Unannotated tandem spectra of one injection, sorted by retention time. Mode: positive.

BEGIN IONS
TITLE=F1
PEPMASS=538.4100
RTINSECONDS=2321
170.007 57
198.100 161
254.124 55
272.114 999
273.189 102
382.333 414
383.391 102
478.397 100
510.408 56
END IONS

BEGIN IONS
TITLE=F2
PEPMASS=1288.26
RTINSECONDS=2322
1140.832 333
1172.618 281
1206.432 261
1219.533 340
1221.179 437
1227.386 337
1232.696 322
1234.610 602
1239.641 420
1242.551 306
1250.715 282
1251.739 834
1254.379 335
1256.595 266
1259.987 999
1265.076 285
1270.161 354
1271.111 776
END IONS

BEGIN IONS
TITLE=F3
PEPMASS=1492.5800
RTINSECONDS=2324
1234.388 78
1396.287 78
1402.642 54
1406.410 44
1415.320 82
1427.081 50
1439.424 999
1445.446 82
1447.097 87
1451.497 231
1453.306 87
1458.994 116
1460.710 266
1462.157 141
1464.486 47
1470.008 63
1472.363 68
1490.901 45
END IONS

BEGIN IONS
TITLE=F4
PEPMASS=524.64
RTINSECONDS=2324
291.208 39
330.976 45
374.775 78
426.862 39
452.756 999
453.380 547
506.186 57
507.204 70
515.810 578
END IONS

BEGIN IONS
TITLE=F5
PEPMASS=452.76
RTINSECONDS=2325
132.950 499
164.932 999
177.038 294
199.128 403
221.036 524
235.072 164
243.004 436
251.749 732
265.024 418
271.083 189
287.293 193
353.115 161
385.278 322
386.970 166
397.078 228
408.752 662
429.089 214
430.821 338
END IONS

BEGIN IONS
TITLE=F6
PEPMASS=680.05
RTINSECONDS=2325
542.738 746
544.683 215
563.951 227
610.703 656
611.765 491
612.694 319
619.433 239
620.498 272
621.355 217
622.561 253
623.415 261
634.450 229
635.397 264
643.197 238
660.773 424
661.550 902
662.483 999
663.383 616
END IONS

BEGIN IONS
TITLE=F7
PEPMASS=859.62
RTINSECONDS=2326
272.168 339
341.375 828
342.401 133
538.390 999
539.454 272
777.436 73
778.485 37
END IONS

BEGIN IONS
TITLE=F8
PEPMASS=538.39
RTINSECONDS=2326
170.135 38
198.116 183
254.116 70
272.122 999
273.114 146
382.326 585
383.332 65
478.577 87
479.564 43
510.358 59
511.474 43
END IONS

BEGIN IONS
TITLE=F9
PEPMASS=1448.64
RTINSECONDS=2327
1292.513 297
1326.208 279
1374.682 240
1378.726 407
1390.028 641
1405.763 413
1408.395 342
1411.043 496
1411.787 999
1412.615 234
1414.181 595
1415.379 532
1416.361 304
1423.132 323
1424.627 270
1428.305 331
1429.761 363
1430.670 245
END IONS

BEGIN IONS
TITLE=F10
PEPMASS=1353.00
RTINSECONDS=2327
1160.239 195
1196.402 237
1235.922 197
1254.800 169
1266.070 458
1287.154 170
1291.303 178
1292.310 219
1295.591 333
1305.127 171
1309.137 172
1313.793 543
1318.282 255
1322.216 182
1327.631 304
1328.506 303
1329.189 999
1333.333 264
END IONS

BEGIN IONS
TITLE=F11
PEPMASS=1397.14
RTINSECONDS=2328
1164.222 809
1245.299 263
1260.514 278
1320.927 386
1322.004 250
1328.621 270
1335.375 252
1336.618 274
1341.747 503
1348.346 248
1352.214 340
1359.035 999
1365.194 875
1367.425 851
1372.900 343
1375.607 443
1377.605 582
1379.066 539
END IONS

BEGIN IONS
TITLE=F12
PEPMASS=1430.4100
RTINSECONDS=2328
1164.740 306
1298.388 279
1330.707 249
1342.927 282
1355.422 340
1356.492 243
1372.320 382
1392.356 685
1393.301 404
1394.928 549
1396.781 882
1398.945 999
1400.116 387
1406.633 301
1409.312 476
1410.703 272
1411.600 347
1412.445 348
END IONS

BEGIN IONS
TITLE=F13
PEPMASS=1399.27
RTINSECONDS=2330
1204.101 117
1206.379 221
1218.788 131
1323.703 128
1324.772 122
1329.321 246
1332.442 187
1336.035 161
1351.609 176
1353.231 177
1354.996 165
1363.392 264
1366.742 999
1369.279 460
1376.905 302
1378.939 123
1379.777 173
1381.130 122
END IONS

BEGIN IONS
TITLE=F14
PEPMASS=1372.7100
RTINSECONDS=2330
1265.036 323
1271.923 508
1291.140 477
1297.349 334
1299.350 314
1305.606 307
1309.860 458
1311.593 389
1321.492 302
1322.596 284
1337.517 570
1339.636 406
1343.542 852
1349.960 609
1351.272 937
1353.362 999
1355.363 282
1360.147 729
END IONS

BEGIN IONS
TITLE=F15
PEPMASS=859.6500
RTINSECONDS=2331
272.084 273
273.092 33
341.288 999
342.342 142
538.374 920
539.483 232
777.626 70
778.639 40
842.388 41
END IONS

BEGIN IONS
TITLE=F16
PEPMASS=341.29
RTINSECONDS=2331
95.032 136
97.069 187
108.987 401
111.030 254
122.023 42
123.033 206
124.122 31
134.883 50
137.044 108
151.100 95
165.069 58
209.219 37
215.267 48
219.183 44
267.233 74
285.220 999
323.312 37
END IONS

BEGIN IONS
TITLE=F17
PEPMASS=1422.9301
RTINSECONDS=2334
854.952 28
867.003 26
967.112 32
977.905 35
979.039 75
1078.766 30
1090.104 138
1091.010 73
1158.912 26
1178.811 59
1179.955 47
1190.033 99
1191.001 89
1192.079 47
1290.448 57
1291.068 168
1292.116 80
1422.923 999
END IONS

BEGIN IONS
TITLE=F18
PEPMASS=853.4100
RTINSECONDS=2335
551.649 542
552.542 292
577.626 308
578.564 592
579.594 999
580.513 207
716.413 234
717.568 303
784.636 189
793.244 132
816.546 175
817.241 132
833.954 354
834.995 563
835.948 190
840.623 157
843.635 126
844.449 219
END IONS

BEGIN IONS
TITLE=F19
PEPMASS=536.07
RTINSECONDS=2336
281.026 782
298.782 107
398.757 36
503.019 573
518.885 999
END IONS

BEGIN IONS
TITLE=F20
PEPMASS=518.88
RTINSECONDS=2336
221.106 38
281.019 999
298.727 110
415.065 56
503.089 540
END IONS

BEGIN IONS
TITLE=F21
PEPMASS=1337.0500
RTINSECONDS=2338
1200.424 489
1237.503 524
1258.270 376
1265.847 660
1283.696 783
1289.112 508
1290.710 521
1291.860 493
1297.918 501
1301.280 549
1307.539 403
1309.063 371
1313.255 710
1315.813 504
1316.592 999
1317.668 810
1318.906 856
1321.439 457
END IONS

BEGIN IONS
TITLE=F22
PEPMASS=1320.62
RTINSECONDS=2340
865.988 107
878.080 145
978.050 172
990.054 187
1077.941 228
1090.019 495
1170.244 93
1189.994 999
1191.135 86
1232.800 78
1259.206 92
1270.935 83
1282.041 74
1285.904 85
1288.635 78
1296.523 84
1297.931 89
1301.326 79
END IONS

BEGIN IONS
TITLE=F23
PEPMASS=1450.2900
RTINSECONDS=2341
1136.134 271
1295.556 892
1327.958 357
1373.120 298
1377.539 200
1383.031 223
1384.598 289
1386.445 211
1392.109 360
1394.983 296
1395.661 278
1406.391 210
1412.744 511
1418.511 229
1423.036 999
1428.501 245
1430.736 361
1431.714 596
END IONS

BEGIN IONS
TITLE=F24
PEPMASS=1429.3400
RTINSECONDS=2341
741.047 102
1105.384 154
1164.429 128
1240.638 155
1324.256 105
1331.894 105
1332.769 143
1335.414 169
1353.733 96
1356.492 97
1367.651 169
1379.309 144
1386.451 117
1399.778 102
1403.148 999
1409.612 181
1410.974 168
1415.150 205
END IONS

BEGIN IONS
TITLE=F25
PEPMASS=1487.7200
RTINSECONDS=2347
1350.524 121
1371.553 71
1388.562 86
1397.272 100
1428.935 148
1433.440 987
1438.857 120
1448.907 161
1455.172 133
1458.515 999
1461.783 72
1463.403 144
1464.232 112
1465.600 260
1467.706 175
1468.714 215
1469.432 145
1470.450 76
END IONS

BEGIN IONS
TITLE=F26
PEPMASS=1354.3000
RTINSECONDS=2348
904.179 249
1137.272 360
1224.301 311
1249.227 302
1257.988 260
1278.618 731
1282.795 252
1299.454 375
1306.394 498
1308.634 368
1316.786 607
1318.755 302
1324.433 567
1327.628 614
1328.845 999
1330.996 500
1334.381 389
1335.451 410
END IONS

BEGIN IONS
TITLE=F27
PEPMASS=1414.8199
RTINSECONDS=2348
1239.225 120
1317.085 169
1343.452 156
1346.239 102
1354.054 119
1358.015 246
1359.119 143
1360.192 110
1365.283 196
1366.402 165
1372.029 229
1376.923 341
1378.369 999
1379.538 150
1388.408 320
1390.694 193
1395.413 371
1396.904 227
END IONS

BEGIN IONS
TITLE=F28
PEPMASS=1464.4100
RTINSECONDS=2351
822.741 288
1314.785 281
1331.173 334
1357.839 338
1362.438 389
1389.116 360
1399.498 385
1408.268 517
1410.709 396
1411.541 719
1420.123 513
1424.707 282
1425.409 405
1430.094 999
1437.478 832
1441.194 347
1445.218 820
1447.082 308
END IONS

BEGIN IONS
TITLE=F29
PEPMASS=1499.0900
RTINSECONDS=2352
1150.136 321
1286.567 363
1396.095 322
1416.351 345
1427.949 465
1433.111 482
1437.349 438
1453.380 879
1456.107 408
1458.614 388
1463.196 816
1467.765 999
1471.857 566
1473.480 811
1475.676 463
1476.493 663
1478.519 504
1479.801 372
END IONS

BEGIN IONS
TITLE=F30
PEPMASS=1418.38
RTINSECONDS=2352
1129.406 193
1300.182 282
1320.212 316
1347.109 999
1356.849 185
1367.164 199
1372.343 286
1378.073 204
1379.555 223
1382.681 231
1384.975 175
1387.298 529
1388.544 508
1390.365 643
1396.659 288
1397.891 223
1400.399 183
1403.007 231
END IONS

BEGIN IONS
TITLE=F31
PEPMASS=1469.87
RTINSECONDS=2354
1223.671 258
1335.201 340
1342.143 303
1384.643 616
1406.886 338
1408.298 289
1410.232 856
1421.031 811
1422.255 372
1423.170 273
1428.387 234
1430.303 241
1431.010 474
1436.757 549
1439.755 334
1441.568 344
1442.626 999
1452.969 304
END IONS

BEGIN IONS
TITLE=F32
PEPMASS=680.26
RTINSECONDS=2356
542.723 445
543.800 141
544.803 200
552.864 93
564.927 112
594.759 128
610.738 189
611.708 284
612.847 127
621.648 147
622.846 245
630.738 104
632.680 112
633.681 99
661.345 474
662.435 367
663.407 999
670.256 92
END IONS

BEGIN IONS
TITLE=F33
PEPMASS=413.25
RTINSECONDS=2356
170.938 92
188.993 64
216.970 49
218.907 41
226.962 32
250.178 160
301.164 999
302.225 141
337.218 532
338.261 54
344.840 65
353.129 31
354.666 36
381.066 177
382.217 41
394.376 61
395.232 72
404.066 64
END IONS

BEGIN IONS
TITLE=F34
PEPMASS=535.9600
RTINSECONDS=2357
281.052 771
298.732 95
400.971 31
468.835 30
503.008 514
517.417 40
518.920 999
END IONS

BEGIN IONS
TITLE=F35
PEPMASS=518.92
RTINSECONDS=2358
281.048 999
298.809 122
341.063 31
415.094 41
502.989 502
END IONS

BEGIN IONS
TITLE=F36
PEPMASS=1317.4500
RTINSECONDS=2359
1060.760 381
1207.496 581
1238.610 336
1248.863 530
1257.201 720
1267.970 502
1271.785 449
1272.396 444
1278.697 721
1281.685 397
1285.271 999
1286.575 398
1288.464 427
1292.788 527
1294.542 363
1296.148 486
1297.124 567
1298.371 837
END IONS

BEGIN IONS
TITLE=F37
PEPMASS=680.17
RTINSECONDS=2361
542.813 970
543.871 207
544.638 229
564.764 290
594.887 201
610.727 693
611.796 343
612.705 416
621.243 304
622.593 300
623.463 377
634.139 241
635.450 198
661.177 904
661.807 547
662.608 623
663.410 999
670.454 279
END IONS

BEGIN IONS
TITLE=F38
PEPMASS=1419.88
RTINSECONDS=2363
866.107 99
977.961 177
1077.971 340
1090.054 345
1177.954 220
1189.983 686
1269.611 67
1290.067 999
1322.759 62
1355.678 58
1359.067 140
1367.992 73
1374.692 61
1376.710 72
1393.196 67
1395.187 187
1398.924 66
1399.942 63
END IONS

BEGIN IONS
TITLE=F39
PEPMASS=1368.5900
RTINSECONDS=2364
1246.297 241
1260.678 232
1266.744 259
1298.458 368
1305.794 263
1310.143 222
1318.576 441
1322.069 999
1324.130 302
1325.371 841
1334.272 359
1335.389 243
1338.309 470
1339.798 435
1342.386 365
1349.192 290
1350.432 656
1352.025 318
END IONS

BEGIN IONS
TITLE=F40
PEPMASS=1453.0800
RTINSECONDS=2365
810.028 202
1271.793 151
1274.897 225
1290.953 122
1301.435 127
1310.794 168
1393.146 999
1404.754 491
1408.103 443
1410.383 143
1411.443 142
1417.356 494
1421.120 125
1425.804 168
1433.545 132
1434.568 160
1435.838 151
1438.903 344
END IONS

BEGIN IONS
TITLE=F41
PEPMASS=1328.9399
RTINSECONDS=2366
587.009 147
909.510 155
1007.549 172
1113.672 350
1192.137 144
1215.132 170
1221.322 184
1225.585 164
1271.257 263
1279.931 181
1286.404 167
1287.873 227
1291.628 206
1304.380 999
1308.063 177
1309.148 375
1310.058 216
1311.247 452
END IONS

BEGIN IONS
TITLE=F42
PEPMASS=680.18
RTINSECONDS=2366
542.785 806
543.845 335
544.734 318
552.481 198
610.704 490
611.821 625
612.828 503
619.630 237
620.618 238
623.420 212
632.797 195
633.610 312
643.004 223
660.079 231
661.378 999
662.512 452
663.347 778
669.897 190
END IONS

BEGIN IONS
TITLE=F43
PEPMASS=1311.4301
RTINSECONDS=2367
540.500 241
1014.979 217
1171.523 389
1174.177 211
1241.560 194
1251.835 416
1271.151 293
1275.215 216
1277.458 390
1278.453 301
1280.244 232
1284.364 306
1286.098 560
1288.543 273
1290.358 999
1291.667 220
1292.565 322
1294.018 408
END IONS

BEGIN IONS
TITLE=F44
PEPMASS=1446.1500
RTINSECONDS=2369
1209.779 999
1253.567 314
1378.551 152
1382.051 762
1384.148 154
1385.838 148
1388.144 207
1389.203 400
1394.806 309
1405.569 165
1407.509 178
1411.408 137
1412.607 158
1416.932 256
1419.051 372
1419.776 195
1421.321 813
1426.074 174
END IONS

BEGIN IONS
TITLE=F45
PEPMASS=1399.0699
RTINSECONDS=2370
1237.895 293
1282.570 369
1329.946 401
1336.982 259
1344.965 395
1351.209 732
1353.690 999
1354.700 668
1356.035 410
1361.329 719
1363.127 313
1364.638 727
1366.377 356
1372.394 340
1373.465 436
1376.823 289
1379.045 739
1379.971 291
END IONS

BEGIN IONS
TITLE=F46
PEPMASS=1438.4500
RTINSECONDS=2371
1156.326 194
1204.716 323
1274.429 174
1283.569 277
1346.639 220
1362.933 373
1364.116 455
1389.401 366
1396.284 999
1397.980 214
1400.396 292
1405.983 435
1413.464 397
1414.682 197
1417.978 232
1418.888 348
1419.723 363
1420.774 320
END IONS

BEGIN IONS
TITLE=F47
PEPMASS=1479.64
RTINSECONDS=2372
1205.458 139
1207.119 157
1254.434 129
1272.176 143
1320.755 126
1341.840 177
1370.498 289
1433.444 127
1436.011 128
1441.807 216
1442.625 523
1444.523 972
1447.774 887
1450.360 999
1451.128 187
1452.693 654
1459.299 139
1460.845 156
END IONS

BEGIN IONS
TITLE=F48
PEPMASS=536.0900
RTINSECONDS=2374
281.053 811
298.842 95
340.961 32
398.919 34
400.838 30
503.002 543
518.234 116
518.931 999
END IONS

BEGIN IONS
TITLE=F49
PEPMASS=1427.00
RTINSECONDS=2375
1078.475 107
1301.407 110
1312.433 272
1319.747 113
1337.736 192
1339.538 110
1345.854 110
1357.428 149
1380.141 128
1381.948 999
1389.559 131
1390.379 362
1391.799 165
1395.214 176
1402.995 112
1407.207 350
1411.241 124
1425.071 111
END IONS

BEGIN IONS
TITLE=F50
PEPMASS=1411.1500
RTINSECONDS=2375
961.283 170
1194.911 221
1254.338 168
1300.733 478
1332.582 181
1348.938 304
1350.147 170
1353.788 194
1364.008 662
1370.397 629
1376.840 195
1377.778 288
1378.506 197
1380.755 999
1385.257 603
1391.404 331
1392.662 599
1395.252 461
END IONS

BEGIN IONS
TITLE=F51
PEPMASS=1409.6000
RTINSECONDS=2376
1261.585 207
1296.619 205
1341.837 150
1344.899 135
1347.109 354
1350.366 166
1355.916 160
1361.826 245
1371.055 185
1371.909 157
1372.950 523
1374.118 690
1376.839 243
1378.057 254
1382.393 140
1384.448 260
1387.630 999
1390.684 139
END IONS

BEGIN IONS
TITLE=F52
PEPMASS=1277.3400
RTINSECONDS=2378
1147.771 364
1173.333 486
1176.880 364
1193.068 445
1199.793 388
1212.135 360
1224.162 343
1229.854 347
1232.453 692
1233.594 430
1243.653 486
1244.643 595
1246.113 534
1247.110 889
1249.709 963
1256.590 370
1257.407 999
1258.706 981
END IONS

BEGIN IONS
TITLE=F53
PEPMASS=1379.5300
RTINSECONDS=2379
1146.692 123
1258.522 525
1299.649 244
1307.078 140
1311.284 207
1312.421 172
1319.014 134
1320.215 193
1320.973 239
1324.787 129
1335.592 187
1336.418 141
1342.750 295
1343.546 213
1356.043 155
1359.996 999
1361.451 333
1377.676 122
END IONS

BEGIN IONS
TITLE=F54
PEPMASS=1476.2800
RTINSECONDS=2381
487.819 230
1234.999 220
1332.161 208
1340.716 805
1390.703 354
1398.691 386
1420.695 268
1428.102 886
1429.947 244
1436.313 352
1437.116 364
1438.580 771
1442.696 358
1444.585 999
1446.264 241
1450.734 705
1457.265 236
1459.786 233
END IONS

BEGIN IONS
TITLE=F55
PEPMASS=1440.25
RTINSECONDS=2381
1182.260 174
1226.024 218
1244.379 181
1259.463 331
1291.015 222
1322.300 179
1325.572 166
1375.414 280
1377.744 327
1379.175 237
1381.733 218
1410.864 244
1415.370 999
1418.028 181
1418.834 322
1420.002 474
1420.968 345
1427.903 178
END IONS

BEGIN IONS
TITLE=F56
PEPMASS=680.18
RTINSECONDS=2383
542.724 756
543.877 342
544.929 500
564.889 219
610.771 505
611.762 404
612.878 362
620.545 208
622.643 314
623.291 309
632.939 427
633.893 234
635.763 222
642.987 233
660.677 508
661.400 732
662.609 617
663.471 999
END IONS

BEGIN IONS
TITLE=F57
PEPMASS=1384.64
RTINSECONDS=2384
1274.362 253
1276.574 310
1291.477 999
1304.809 263
1316.348 514
1319.096 549
1328.708 308
1335.667 487
1338.186 531
1340.476 262
1341.302 894
1348.103 355
1349.676 384
1352.184 757
1354.098 303
1355.865 627
1364.576 529
1366.414 538
END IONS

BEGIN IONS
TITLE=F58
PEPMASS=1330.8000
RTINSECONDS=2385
1235.415 357
1251.531 374
1260.663 324
1262.302 413
1279.572 726
1285.413 999
1286.913 815
1292.274 447
1293.050 385
1293.912 383
1295.445 353
1297.467 486
1298.557 719
1301.708 502
1310.705 857
1311.438 934
1312.506 647
1313.862 389
END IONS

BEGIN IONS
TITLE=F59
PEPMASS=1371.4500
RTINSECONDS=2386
871.120 371
1134.450 221
1166.119 218
1257.360 745
1293.779 277
1309.431 213
1310.561 250
1330.346 925
1334.868 219
1337.209 999
1338.416 214
1340.208 207
1342.841 242
1346.883 461
1347.831 220
1350.634 400
1351.416 633
1352.372 745
END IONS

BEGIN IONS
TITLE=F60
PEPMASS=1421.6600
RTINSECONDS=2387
866.231 101
878.060 95
966.034 99
978.005 300
1077.911 390
1078.945 121
1089.954 487
1090.907 90
1177.958 298
1189.912 681
1191.227 180
1289.984 999
1290.973 214
1382.438 144
1392.339 235
1395.978 250
1402.032 117
1404.077 173
END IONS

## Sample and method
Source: Prochlorococcus marinus
MS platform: LTQ XL
Preparation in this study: Total lipid extract of culture; LTQ XL mass spectrometry, positive ion mode.
Strain: MIT 9215
Extract: total lipid extract
Material: culture cells
Method: LTQ XL, positive mode
Data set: Prochlorococcus marinus str. MIT 9215 TLE positive mode
Repository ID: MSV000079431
